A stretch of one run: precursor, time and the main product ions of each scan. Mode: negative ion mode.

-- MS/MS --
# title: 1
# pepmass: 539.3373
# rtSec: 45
peak_mz | I(rel) [%]
--- | ---
61.9839 | 11
129.0536 | 11
221.1542 | 22
261.1492 | 11
293.1628 | 100
294.1693 | 11
371.0469 | 22
372.0517 | 11
391.0045 | 11
445.0706 | 11
482.2699 | 11
483.2578 | 11
539.3444 | 11

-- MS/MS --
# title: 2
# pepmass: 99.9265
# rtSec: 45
peak_mz | I(rel) [%]
--- | ---
42.0023 | 100
99.9285 | 50

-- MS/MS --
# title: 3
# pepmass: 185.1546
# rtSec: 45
peak_mz | I(rel) [%]
--- | ---
59.0114 | 25
79.9583 | 100
102.0352 | 25
121.0658 | 50
169.9979 | 25
185.1519 | 50

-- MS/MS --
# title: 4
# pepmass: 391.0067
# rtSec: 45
peak_mz | I(rel) [%]
--- | ---
59.0103 | 26
61.9894 | 26
74.0096 | 13
96.9618 | 7
116.9319 | 13
119.9475 | 7
129.0504 | 13
146.9591 | 20
146.9659 | 13
192.0503 | 13
195.1353 | 7
195.1491 | 7
269.2516 | 13
391.0016 | 100

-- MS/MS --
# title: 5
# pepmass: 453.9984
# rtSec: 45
peak_mz | I(rel) [%]
--- | ---
61.9872 | 7
192.0542 | 13
255.2293 | 7
353.0414 | 100
354.0400 | 7
372.0516 | 7
372.0678 | 7
390.9850 | 20
391.0072 | 26
391.0183 | 7
391.2489 | 7
435.9636 | 7

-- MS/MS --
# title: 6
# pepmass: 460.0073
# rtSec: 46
peak_mz | I(rel) [%]
--- | ---
61.9861 | 12
129.0504 | 12
130.0548 | 12
134.8934 | 12
146.9642 | 36
146.9711 | 12
157.1281 | 24
353.0466 | 36
355.0190 | 12
355.0613 | 12
375.0389 | 100
376.0328 | 24
390.9961 | 12

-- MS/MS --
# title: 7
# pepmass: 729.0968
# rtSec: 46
peak_mz | I(rel) [%]
--- | ---
119.9413 | 15
281.2497 | 15
351.0193 | 15
353.0493 | 100
353.0704 | 46
354.0533 | 15
375.0198 | 31

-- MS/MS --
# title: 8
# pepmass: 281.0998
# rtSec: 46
peak_mz | I(rel) [%]
--- | ---
61.9905 | 9
79.9583 | 37
96.9618 | 83
110.9761 | 6
129.0536 | 100
151.0412 | 6
241.0755 | 11
271.1687 | 6

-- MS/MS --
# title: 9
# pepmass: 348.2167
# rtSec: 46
peak_mz | I(rel) [%]
--- | ---
61.9883 | 10
80.9628 | 5
96.9576 | 5
150.0275 | 10
157.1246 | 100
165.0494 | 15
166.0601 | 5
180.0387 | 5
196.0196 | 5
203.0036 | 5
205.0408 | 5
255.2315 | 15
262.9985 | 5
263.0236 | 15

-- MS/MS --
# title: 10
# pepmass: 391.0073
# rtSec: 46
peak_mz | I(rel) [%]
--- | ---
59.0135 | 67
61.0175 | 33
61.9927 | 100
74.0047 | 33
96.9576 | 33
112.9804 | 33
119.9413 | 67
129.0520 | 100
146.9677 | 67
157.1193 | 67
192.0405 | 67
195.1373 | 33
236.1031 | 33
255.2293 | 33

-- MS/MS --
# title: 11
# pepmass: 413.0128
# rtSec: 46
peak_mz | I(rel) [%]
--- | ---
61.9861 | 11
96.9548 | 11
129.0488 | 11
157.1193 | 11
255.2360 | 22
262.0241 | 11
353.0414 | 44
355.0295 | 11
355.0560 | 100
375.0362 | 44
377.0252 | 33
377.0362 | 33
390.9933 | 22
391.0211 | 11

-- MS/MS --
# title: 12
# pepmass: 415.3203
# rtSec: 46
peak_mz | I(rel) [%]
--- | ---
59.0157 | 3
61.9894 | 3
79.9558 | 3
93.0301 | 3
96.9590 | 8
192.0405 | 3
262.0332 | 3
352.0204 | 3
353.0387 | 3
355.0481 | 8
355.0666 | 8
357.0685 | 3
375.0307 | 5
415.3160 | 100

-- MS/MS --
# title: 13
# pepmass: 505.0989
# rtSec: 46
peak_mz | I(rel) [%]
--- | ---
353.0414 | 42
371.0522 | 9
375.0280 | 100
415.3074 | 34

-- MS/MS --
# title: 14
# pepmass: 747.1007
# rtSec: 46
peak_mz | I(rel) [%]
--- | ---
129.0568 | 8
146.9642 | 4
283.2373 | 12
283.2515 | 4
327.2198 | 4
328.2195 | 12
328.2449 | 12
351.9307 | 4
351.9492 | 4
353.0440 | 100
354.0559 | 8
355.0481 | 8
371.0603 | 16
375.0226 | 12

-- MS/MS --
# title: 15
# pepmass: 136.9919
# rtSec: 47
peak_mz | I(rel) [%]
--- | ---
45.9961 | 7
65.0409 | 14
76.9701 | 7
79.9559 | 21
93.0383 | 100
99.9272 | 14

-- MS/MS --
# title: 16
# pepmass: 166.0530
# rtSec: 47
peak_mz | I(rel) [%]
--- | ---
45.9923 | 67
61.9873 | 67
65.9403 | 33
79.9571 | 33
92.0246 | 67
93.0343 | 100
122.0326 | 33
134.0024 | 33
136.0171 | 67
136.0368 | 33

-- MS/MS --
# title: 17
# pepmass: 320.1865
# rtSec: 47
peak_mz | I(rel) [%]
--- | ---
79.9534 | 34
79.9622 | 17
80.9680 | 17
138.0221 | 17
146.9644 | 17
320.1897 | 100

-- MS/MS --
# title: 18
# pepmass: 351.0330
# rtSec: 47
peak_mz | I(rel) [%]
--- | ---
59.0158 | 2
61.9873 | 2
79.9546 | 2
96.9633 | 3
129.0537 | 2
138.0237 | 2
157.1231 | 5
171.1378 | 3
255.2363 | 20
271.2292 | 2
286.0612 | 3
287.0721 | 9
320.1972 | 3
351.0302 | 100

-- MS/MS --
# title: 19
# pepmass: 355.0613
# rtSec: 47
peak_mz | I(rel) [%]
--- | ---
79.9584 | 3
81.9521 | 2
93.0329 | 6
197.0600 | 2
261.0201 | 13
262.0290 | 38
273.0837 | 5
351.0223 | 3
355.0591 | 100

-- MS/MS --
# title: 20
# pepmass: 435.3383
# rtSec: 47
peak_mz | I(rel) [%]
--- | ---
61.9917 | 6
129.0569 | 62
157.1231 | 31
197.0639 | 6
255.2251 | 64
261.0201 | 20
262.0267 | 40
283.2637 | 6
351.0276 | 22
355.0221 | 6
355.0618 | 100
356.0580 | 6
375.0285 | 30
375.2272 | 6

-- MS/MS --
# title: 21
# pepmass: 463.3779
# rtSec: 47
peak_mz | I(rel) [%]
--- | ---
59.0147 | 17
61.9873 | 17
129.0537 | 42
146.9627 | 8
152.9834 | 8
157.1213 | 76
223.0223 | 8
255.2319 | 42
283.2613 | 100
351.0250 | 17
355.0486 | 25
375.0421 | 25
376.0387 | 17
435.3571 | 17

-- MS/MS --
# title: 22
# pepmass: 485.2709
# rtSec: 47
peak_mz | I(rel) [%]
--- | ---
74.0048 | 20
111.0799 | 20
157.1143 | 20
192.0466 | 80
255.2296 | 20
282.2477 | 20
283.2542 | 80
353.0445 | 20
355.0512 | 20
401.1981 | 20
463.3797 | 40
464.3633 | 20
485.2744 | 100

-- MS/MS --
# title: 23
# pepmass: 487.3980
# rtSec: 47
peak_mz | I(rel) [%]
--- | ---
129.0569 | 15
157.1266 | 100

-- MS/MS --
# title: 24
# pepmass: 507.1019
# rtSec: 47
peak_mz | I(rel) [%]
--- | ---
129.0521 | 14
146.9678 | 7
157.1248 | 100
352.0340 | 7
353.0418 | 14
355.0618 | 47
376.0197 | 7
377.0121 | 20
487.2946 | 7

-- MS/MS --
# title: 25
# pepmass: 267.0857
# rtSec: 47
peak_mz | I(rel) [%]
--- | ---
59.0072 | 33
61.9895 | 67
68.9952 | 33
81.9572 | 33
96.9605 | 100
98.9590 | 67
115.0405 | 67
129.0569 | 67
145.0256 | 33
157.1231 | 33
179.1427 | 33

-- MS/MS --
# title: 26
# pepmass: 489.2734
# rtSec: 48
peak_mz | I(rel) [%]
--- | ---
61.9906 | 28
110.9733 | 28
129.0521 | 100
157.1231 | 42
158.1304 | 56
159.1285 | 28
220.1463 | 28
221.1565 | 28
236.1013 | 28
283.1076 | 70
293.1678 | 28
309.1753 | 56
353.0471 | 56
355.0459 | 28

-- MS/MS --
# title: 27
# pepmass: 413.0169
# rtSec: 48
peak_mz | I(rel) [%]
--- | ---
157.1193 | 12
232.9185 | 12
255.2292 | 23
262.0172 | 12
353.0519 | 82
355.0428 | 23
355.0533 | 58
375.0225 | 100
376.0246 | 12
377.0334 | 23

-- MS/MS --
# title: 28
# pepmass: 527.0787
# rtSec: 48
peak_mz | I(rel) [%]
--- | ---
119.9444 | 11
129.0583 | 11
146.9642 | 5
157.1228 | 5
253.2129 | 5
255.2270 | 5
281.0988 | 5
293.1723 | 5
299.0065 | 5
373.8534 | 5
375.0253 | 100
376.0164 | 5
433.2744 | 5
433.3212 | 5

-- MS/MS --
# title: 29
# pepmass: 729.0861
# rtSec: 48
peak_mz | I(rel) [%]
--- | ---
146.9659 | 5
353.0493 | 100
354.0453 | 7
354.0665 | 5
375.0225 | 16

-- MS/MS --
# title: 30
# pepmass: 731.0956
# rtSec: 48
peak_mz | I(rel) [%]
--- | ---
353.0440 | 100
354.0453 | 16
355.0560 | 19
375.0307 | 12
376.0300 | 8
729.0725 | 12
729.0991 | 16
731.0886 | 59

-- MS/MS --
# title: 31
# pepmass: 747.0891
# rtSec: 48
peak_mz | I(rel) [%]
--- | ---
146.9659 | 7
281.2379 | 7
281.2591 | 7
328.2347 | 7
353.0493 | 100
354.0506 | 10
371.0413 | 14
371.0630 | 14
673.5350 | 14
731.1114 | 10

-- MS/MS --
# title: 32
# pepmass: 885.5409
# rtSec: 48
peak_mz | I(rel) [%]
--- | ---
204.9221 | 20
327.2350 | 20
353.0413 | 60
355.0507 | 20
371.0630 | 40
673.5313 | 20
742.5194 | 20
747.0712 | 20
747.4937 | 80
747.5245 | 100
882.7311 | 20

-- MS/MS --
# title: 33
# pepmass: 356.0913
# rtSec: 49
peak_mz | I(rel) [%]
--- | ---
61.9894 | 46
79.9570 | 9
79.9646 | 7
80.9654 | 12
93.0314 | 9
94.0370 | 7
197.0617 | 7
198.0650 | 9
261.0265 | 19
262.0286 | 100
263.0349 | 92
264.0363 | 9
272.0765 | 7
274.1013 | 7

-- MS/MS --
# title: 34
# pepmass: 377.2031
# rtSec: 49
peak_mz | I(rel) [%]
--- | ---
61.9883 | 14
79.9558 | 10
80.9666 | 10
96.9590 | 100
129.0599 | 10
146.9659 | 10
157.1211 | 10
197.0597 | 14
220.1480 | 10
236.1074 | 10
262.0332 | 10
263.0349 | 14
297.2451 | 52
356.0734 | 27

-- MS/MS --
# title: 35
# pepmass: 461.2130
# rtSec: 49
peak_mz | I(rel) [%]
--- | ---
59.0146 | 21
61.9905 | 14
129.0552 | 100
130.0580 | 14
146.9676 | 28
221.1520 | 21
236.1096 | 37
281.1059 | 35
281.2449 | 21
309.1674 | 21
355.0719 | 21
375.0253 | 21
376.0300 | 35
377.0307 | 21

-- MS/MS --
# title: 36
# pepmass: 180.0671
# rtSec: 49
peak_mz | I(rel) [%]
--- | ---
79.9582 | 100
148.0443 | 6

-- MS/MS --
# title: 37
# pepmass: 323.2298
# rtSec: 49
peak_mz | I(rel) [%]
--- | ---
41.9977 | 5
61.9916 | 5
96.9602 | 5
129.0566 | 8
143.1076 | 5
157.1244 | 5
157.1314 | 5
192.1104 | 5
198.1537 | 5
218.0948 | 5
220.1478 | 48
221.1559 | 100
236.1028 | 44
305.2045 | 13

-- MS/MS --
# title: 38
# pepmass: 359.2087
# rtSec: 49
peak_mz | I(rel) [%]
--- | ---
59.0135 | 67
129.0502 | 33
157.1226 | 33
220.1457 | 100
221.1475 | 33
236.1028 | 33
283.2605 | 33
305.1996 | 33
323.2333 | 33

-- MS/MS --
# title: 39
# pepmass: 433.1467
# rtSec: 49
peak_mz | I(rel) [%]
--- | ---
59.0156 | 13
61.9860 | 13
61.9904 | 6
96.9589 | 6
129.0534 | 100
146.9589 | 6
146.9674 | 6
151.0427 | 6
153.0456 | 6
209.1107 | 13
281.1055 | 25
375.0247 | 74
376.0295 | 13
415.3182 | 48

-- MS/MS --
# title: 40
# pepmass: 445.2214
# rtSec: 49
peak_mz | I(rel) [%]
--- | ---
59.0124 | 6
61.9871 | 9
71.0124 | 13
129.0518 | 51
209.1087 | 6
220.1457 | 21
221.1496 | 51
222.1475 | 6
236.1006 | 100
275.1628 | 9
293.1767 | 49
371.0652 | 16
415.3125 | 9
445.2181 | 16

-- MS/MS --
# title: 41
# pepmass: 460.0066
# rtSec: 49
peak_mz | I(rel) [%]
--- | ---
61.9904 | 8
119.9519 | 5
129.0566 | 10
146.9674 | 8
220.1478 | 5
221.1454 | 8
221.1538 | 8
236.1028 | 10
293.1719 | 10
354.0448 | 5
375.0302 | 100
376.0295 | 8

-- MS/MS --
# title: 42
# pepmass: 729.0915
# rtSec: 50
peak_mz | I(rel) [%]
--- | ---
353.0514 | 100
354.0580 | 5
375.0302 | 22

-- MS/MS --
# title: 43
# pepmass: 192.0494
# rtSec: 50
peak_mz | I(rel) [%]
--- | ---
46.9963 | 14
61.9860 | 14
71.9902 | 43
74.0083 | 100
117.0306 | 14
118.0222 | 14
121.0301 | 14
148.0562 | 29

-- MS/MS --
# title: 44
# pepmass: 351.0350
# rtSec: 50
peak_mz | I(rel) [%]
--- | ---
61.9916 | 2
79.9532 | 2
96.9575 | 2
129.0566 | 7
151.0358 | 2
220.1436 | 3
221.1559 | 2
236.0984 | 2
255.2289 | 2
271.0804 | 2
271.2354 | 2
281.2422 | 2
287.0737 | 10
351.0372 | 100

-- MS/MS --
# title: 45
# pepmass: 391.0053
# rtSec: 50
peak_mz | I(rel) [%]
--- | ---
59.0135 | 29
61.0185 | 12
61.9860 | 12
74.0083 | 12
96.9602 | 12
112.9922 | 6
129.0582 | 32
146.9708 | 18
192.0461 | 18
255.2311 | 18
271.0781 | 12
287.0737 | 18
351.0319 | 47
391.0066 | 100

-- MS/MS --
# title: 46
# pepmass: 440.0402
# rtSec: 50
peak_mz | I(rel) [%]
--- | ---
129.0550 | 8
262.0260 | 8
351.0398 | 8
355.0582 | 100
377.0138 | 11
377.0411 | 15
390.9983 | 15

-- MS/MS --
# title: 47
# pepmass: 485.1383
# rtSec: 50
peak_mz | I(rel) [%]
--- | ---
61.9860 | 10
74.0058 | 31
129.0550 | 52
146.9640 | 10
155.1107 | 10
155.9448 | 10
171.0601 | 21
192.0500 | 100
255.1122 | 10
261.0171 | 10
289.0961 | 10
351.0266 | 10
355.0317 | 10
355.0555 | 52

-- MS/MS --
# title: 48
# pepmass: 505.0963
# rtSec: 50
peak_mz | I(rel) [%]
--- | ---
353.0435 | 61
354.0501 | 5
375.0302 | 100
376.0322 | 5
485.2761 | 5

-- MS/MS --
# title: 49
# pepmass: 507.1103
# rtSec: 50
peak_mz | I(rel) [%]
--- | ---
129.0534 | 16
146.9606 | 8
352.0383 | 8
353.0488 | 32
353.1940 | 8
354.0422 | 8
355.0661 | 100
356.0464 | 16
356.0623 | 8
371.0652 | 16
375.0302 | 74
376.0268 | 8
377.0274 | 32
377.0547 | 8

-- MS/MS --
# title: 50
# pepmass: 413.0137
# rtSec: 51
peak_mz | I(rel) [%]
--- | ---
59.0146 | 6
96.9617 | 6
187.0187 | 6
236.1094 | 6
262.0307 | 6
271.0852 | 9
353.0411 | 88
355.0663 | 72
375.0331 | 100
375.2373 | 9
376.0270 | 9
376.0488 | 6
377.0249 | 21
379.3038 | 6

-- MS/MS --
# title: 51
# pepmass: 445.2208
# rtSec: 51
peak_mz | I(rel) [%]
--- | ---
59.0146 | 13
71.0124 | 8
129.0551 | 66
151.0359 | 8
220.1458 | 40
221.1497 | 96
222.1602 | 8
236.1029 | 100
237.1101 | 8
249.1907 | 8
275.1676 | 18
293.1745 | 14
371.0627 | 29
445.2154 | 21

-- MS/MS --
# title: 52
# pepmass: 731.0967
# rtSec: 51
peak_mz | I(rel) [%]
--- | ---
214.0323 | 5
220.1396 | 8
221.1518 | 14
236.1116 | 8
353.0543 | 100
354.0503 | 22
355.0478 | 23
375.0277 | 17
375.0495 | 5
377.0249 | 5
459.9973 | 8
731.1071 | 53

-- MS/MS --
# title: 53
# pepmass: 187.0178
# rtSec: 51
peak_mz | I(rel) [%]
--- | ---
42.9980 | 13
57.9593 | 4
79.9570 | 12
107.0546 | 12
115.0207 | 100

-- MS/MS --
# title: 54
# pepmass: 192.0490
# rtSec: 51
peak_mz | I(rel) [%]
--- | ---
41.9996 | 6
71.9926 | 18
74.0083 | 100
80.9678 | 6
91.0538 | 6
115.0222 | 17
121.0270 | 6

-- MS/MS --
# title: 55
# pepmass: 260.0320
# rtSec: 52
peak_mz | I(rel) [%]
--- | ---
41.9987 | 75
57.9722 | 50
59.0125 | 50
61.9861 | 25
71.0113 | 25
79.9583 | 50
83.0227 | 25
84.9867 | 25
96.9631 | 50
116.0523 | 50
116.9258 | 50
127.9879 | 75
139.9900 | 50
177.0908 | 100

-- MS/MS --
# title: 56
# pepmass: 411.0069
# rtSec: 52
peak_mz | I(rel) [%]
--- | ---
353.0466 | 64
375.0307 | 100

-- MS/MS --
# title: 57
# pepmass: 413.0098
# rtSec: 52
peak_mz | I(rel) [%]
--- | ---
59.0135 | 8
96.9576 | 6
129.0504 | 6
262.0331 | 6
335.2933 | 6
353.0466 | 81
354.0453 | 6
355.0612 | 66
375.0252 | 100
376.0218 | 6
377.0306 | 14

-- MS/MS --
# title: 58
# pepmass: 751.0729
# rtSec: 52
peak_mz | I(rel) [%]
--- | ---
129.0535 | 5
146.9625 | 10
353.0387 | 10
353.0545 | 15
355.0401 | 10
355.0612 | 15
375.0307 | 100
375.0579 | 5
376.0245 | 5
377.0143 | 5
377.0443 | 5
413.1967 | 5
517.9576 | 5
674.5089 | 5

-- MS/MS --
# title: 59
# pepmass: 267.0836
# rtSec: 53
peak_mz | I(rel) [%]
--- | ---
59.0157 | 40
61.9839 | 20
96.9617 | 40
98.9518 | 20
98.9602 | 20
108.0207 | 20
115.0434 | 60
123.0793 | 20
129.0551 | 100
135.0322 | 20
171.1412 | 20
179.0766 | 20
181.9840 | 20
198.0650 | 40

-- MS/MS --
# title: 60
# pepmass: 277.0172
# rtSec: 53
peak_mz | I(rel) [%]
--- | ---
79.9558 | 5
93.0355 | 100

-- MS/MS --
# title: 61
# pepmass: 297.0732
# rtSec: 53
peak_mz | I(rel) [%]
--- | ---
96.9576 | 6
129.0567 | 36
132.0493 | 6
192.1145 | 6
193.1520 | 6
205.1212 | 6
217.1002 | 6
218.0951 | 9
220.1501 | 67
221.1603 | 100
236.0988 | 48

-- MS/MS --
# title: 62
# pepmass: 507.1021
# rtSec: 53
peak_mz | I(rel) [%]
--- | ---
129.0535 | 12
187.0188 | 8
271.0761 | 8
281.2590 | 8
353.0413 | 8
354.0558 | 12
355.0586 | 100
356.0814 | 8
375.0307 | 98
375.2375 | 8
376.0245 | 12
376.0463 | 8
376.9870 | 8
377.0388 | 38

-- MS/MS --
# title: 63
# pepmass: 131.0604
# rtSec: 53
peak_mz | I(rel) [%]
--- | ---
41.0021 | 50
44.9972 | 50
61.9873 | 50
61.9950 | 50
80.9162 | 50
99.9216 | 100
100.9340 | 100
100.9397 | 100

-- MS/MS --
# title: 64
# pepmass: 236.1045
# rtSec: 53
peak_mz | I(rel) [%]
--- | ---
61.9873 | 6
63.9643 | 35
79.9596 | 17
116.0540 | 41
148.0532 | 30
149.0963 | 5
177.0910 | 100
190.0985 | 5
192.1167 | 53
208.1350 | 5
217.0839 | 6
217.0901 | 8
218.0954 | 10

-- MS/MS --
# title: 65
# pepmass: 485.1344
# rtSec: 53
peak_mz | I(rel) [%]
--- | ---
74.0097 | 12
116.0600 | 5
129.0553 | 54
146.9695 | 5
171.0550 | 5
177.0929 | 5
192.0524 | 100
289.1088 | 7
353.0497 | 5
375.0230 | 7

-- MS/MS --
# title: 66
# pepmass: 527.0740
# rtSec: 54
peak_mz | I(rel) [%]
--- | ---
375.0284 | 100

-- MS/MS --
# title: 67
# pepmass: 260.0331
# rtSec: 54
peak_mz | I(rel) [%]
--- | ---
42.0005 | 47
43.0009 | 16
57.9755 | 92
59.0147 | 31
61.9895 | 16
79.9571 | 47
84.9855 | 47
96.9605 | 31
111.9375 | 31
116.9260 | 31
127.9928 | 100
139.9935 | 47
178.8174 | 31
221.1460 | 47

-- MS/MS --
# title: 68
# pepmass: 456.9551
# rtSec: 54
peak_mz | I(rel) [%]
--- | ---
93.0342 | 4
100.9326 | 7
353.0444 | 100
354.0484 | 9
355.0591 | 11
372.0520 | 8
375.0257 | 20

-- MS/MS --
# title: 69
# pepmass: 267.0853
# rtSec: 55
peak_mz | I(rel) [%]
--- | ---
61.9906 | 75
61.9950 | 25
80.9187 | 50
96.9591 | 25
98.9645 | 25
115.0480 | 50
129.0553 | 100

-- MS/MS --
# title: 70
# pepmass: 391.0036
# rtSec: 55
peak_mz | I(rel) [%]
--- | ---
59.0104 | 7
61.9884 | 7
74.0048 | 7
80.9212 | 7
96.9577 | 7
115.0435 | 14
129.0553 | 14
146.9644 | 14
192.0563 | 20
271.0718 | 14
311.2590 | 7
391.0076 | 100

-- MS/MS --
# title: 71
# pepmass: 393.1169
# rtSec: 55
peak_mz | I(rel) [%]
--- | ---
59.0104 | 21
59.0158 | 11
61.9873 | 21
74.0072 | 11
96.9591 | 21
129.0521 | 21
146.9627 | 11
192.0427 | 21
198.0593 | 11
241.0714 | 100
271.0602 | 21
375.0202 | 21
391.0020 | 21
391.2271 | 21

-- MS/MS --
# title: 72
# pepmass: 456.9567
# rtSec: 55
peak_mz | I(rel) [%]
--- | ---
353.0443 | 100
355.0617 | 6
372.0465 | 5
372.0655 | 5
375.0284 | 15

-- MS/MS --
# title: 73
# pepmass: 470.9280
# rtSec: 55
peak_mz | I(rel) [%]
--- | ---
61.9873 | 5
192.0466 | 8
351.9442 | 5
353.0470 | 100
354.0430 | 8
355.0405 | 5
355.0617 | 5
375.0175 | 13
375.0366 | 8
390.9854 | 5
390.9992 | 11

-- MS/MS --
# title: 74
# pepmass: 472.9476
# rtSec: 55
peak_mz | I(rel) [%]
--- | ---
80.9161 | 4
93.0288 | 4
129.0569 | 4
165.8955 | 7
221.1585 | 4
236.1033 | 4
293.1702 | 4
353.0443 | 100
354.0536 | 16
355.0484 | 7
371.0552 | 83
372.0465 | 4
375.0229 | 4
391.0159 | 7

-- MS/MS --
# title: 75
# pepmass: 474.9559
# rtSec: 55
peak_mz | I(rel) [%]
--- | ---
78.9189 | 10
129.0553 | 10
204.0803 | 5
227.1244 | 5
353.0443 | 35
354.0483 | 10
355.0432 | 15
371.0660 | 100
372.0709 | 10
373.0527 | 10
375.0229 | 19
391.0103 | 10
473.2682 | 10
474.9601 | 24

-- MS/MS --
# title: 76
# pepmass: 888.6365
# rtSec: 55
peak_mz | I(rel) [%]
--- | ---
129.0569 | 100
353.0443 | 11
371.0525 | 11
373.0555 | 5
375.0338 | 11
585.1680 | 5
585.2020 | 5
716.5541 | 5
744.5471 | 16
745.5404 | 5
888.6409 | 50

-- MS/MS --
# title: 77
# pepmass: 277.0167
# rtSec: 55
peak_mz | I(rel) [%]
--- | ---
77.0379 | 13
93.0329 | 100
127.1136 | 10
134.0349 | 11

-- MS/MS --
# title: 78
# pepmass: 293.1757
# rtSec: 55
peak_mz | I(rel) [%]
--- | ---
192.1128 | 10
220.1462 | 51
221.1543 | 100
236.1012 | 33

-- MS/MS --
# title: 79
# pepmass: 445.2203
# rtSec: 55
peak_mz | I(rel) [%]
--- | ---
78.9177 | 12
129.0553 | 33
192.1147 | 6
193.1601 | 4
220.1462 | 64
221.1564 | 100
223.0579 | 4
236.1077 | 99
275.1681 | 4
293.1750 | 18
445.2162 | 6

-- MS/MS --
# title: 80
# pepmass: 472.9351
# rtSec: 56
peak_mz | I(rel) [%]
--- | ---
129.0601 | 6
221.1481 | 8
236.0990 | 8
353.0443 | 100
354.0510 | 12
355.0432 | 6
355.0617 | 9
371.0579 | 50
372.0628 | 5
390.9992 | 5
393.0107 | 5

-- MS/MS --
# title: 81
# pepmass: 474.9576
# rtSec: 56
peak_mz | I(rel) [%]
--- | ---
129.0537 | 6
156.9945 | 6
165.8919 | 6
241.0757 | 6
353.0496 | 46
355.0617 | 28
371.0606 | 100
372.0574 | 13
373.0527 | 9
375.0284 | 6
391.0159 | 6
392.9884 | 6
473.2804 | 13
474.9601 | 22

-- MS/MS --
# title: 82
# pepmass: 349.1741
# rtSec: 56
peak_mz | I(rel) [%]
--- | ---
61.9895 | 100
78.9165 | 100
96.9605 | 100
99.9216 | 50
99.9300 | 100
269.2082 | 50

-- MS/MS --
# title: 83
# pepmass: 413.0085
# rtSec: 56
peak_mz | I(rel) [%]
--- | ---
78.9202 | 71
92.9259 | 14
96.9605 | 14
129.0522 | 28
165.8865 | 14
236.0905 | 14
236.1013 | 14
309.1654 | 14
335.2990 | 14
349.1662 | 14
353.0524 | 71
355.0592 | 43
375.0312 | 100
377.0285 | 28

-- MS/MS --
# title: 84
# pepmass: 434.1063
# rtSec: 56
peak_mz | I(rel) [%]
--- | ---
74.0036 | 9
78.9189 | 72
79.9546 | 9
80.9149 | 100
129.0537 | 26
157.1160 | 9
160.8436 | 35
192.0350 | 9
281.0992 | 9
353.0313 | 9
353.0551 | 9
374.2317 | 9
375.0176 | 35
376.0360 | 17

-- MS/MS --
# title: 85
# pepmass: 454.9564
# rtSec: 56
peak_mz | I(rel) [%]
--- | ---
351.0303 | 7
353.0471 | 100
354.0485 | 21
375.0258 | 11

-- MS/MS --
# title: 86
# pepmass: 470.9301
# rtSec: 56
peak_mz | I(rel) [%]
--- | ---
165.8938 | 4
353.0445 | 100
354.0485 | 6
375.0204 | 4

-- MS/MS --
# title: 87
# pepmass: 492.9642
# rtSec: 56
peak_mz | I(rel) [%]
--- | ---
78.9227 | 8
116.9351 | 16
138.8785 | 16
146.9627 | 8
182.8288 | 8
189.0113 | 8
353.0498 | 100
353.0735 | 8
354.0458 | 16
371.0500 | 8
375.0312 | 40
391.0216 | 16
474.9420 | 16
474.9634 | 16

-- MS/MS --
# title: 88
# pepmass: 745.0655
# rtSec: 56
peak_mz | I(rel) [%]
--- | ---
253.2088 | 11
281.2406 | 21
285.1232 | 21
353.0498 | 100
354.0511 | 11
745.0612 | 21

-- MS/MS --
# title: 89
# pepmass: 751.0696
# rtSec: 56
peak_mz | I(rel) [%]
--- | ---
163.8964 | 5
281.2406 | 10
353.0313 | 5
353.0471 | 19
353.0656 | 14
354.0405 | 5
375.0312 | 100
376.0197 | 10
377.0176 | 5
445.1956 | 5
745.4985 | 10
745.5139 | 10
745.5637 | 10
751.0603 | 62

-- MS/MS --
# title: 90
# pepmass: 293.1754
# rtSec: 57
peak_mz | I(rel) [%]
--- | ---
192.1148 | 9
220.1463 | 55
221.1544 | 100
236.1056 | 32

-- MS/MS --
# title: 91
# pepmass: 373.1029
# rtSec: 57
peak_mz | I(rel) [%]
--- | ---
78.9202 | 100
93.0356 | 7
158.9921 | 9
221.1586 | 4

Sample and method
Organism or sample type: Homo sapiens
Mass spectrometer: ABI Sciex 6600 TripleTOF
Material: Cultured cells
Genotype: circLARP2 knockout
Strain: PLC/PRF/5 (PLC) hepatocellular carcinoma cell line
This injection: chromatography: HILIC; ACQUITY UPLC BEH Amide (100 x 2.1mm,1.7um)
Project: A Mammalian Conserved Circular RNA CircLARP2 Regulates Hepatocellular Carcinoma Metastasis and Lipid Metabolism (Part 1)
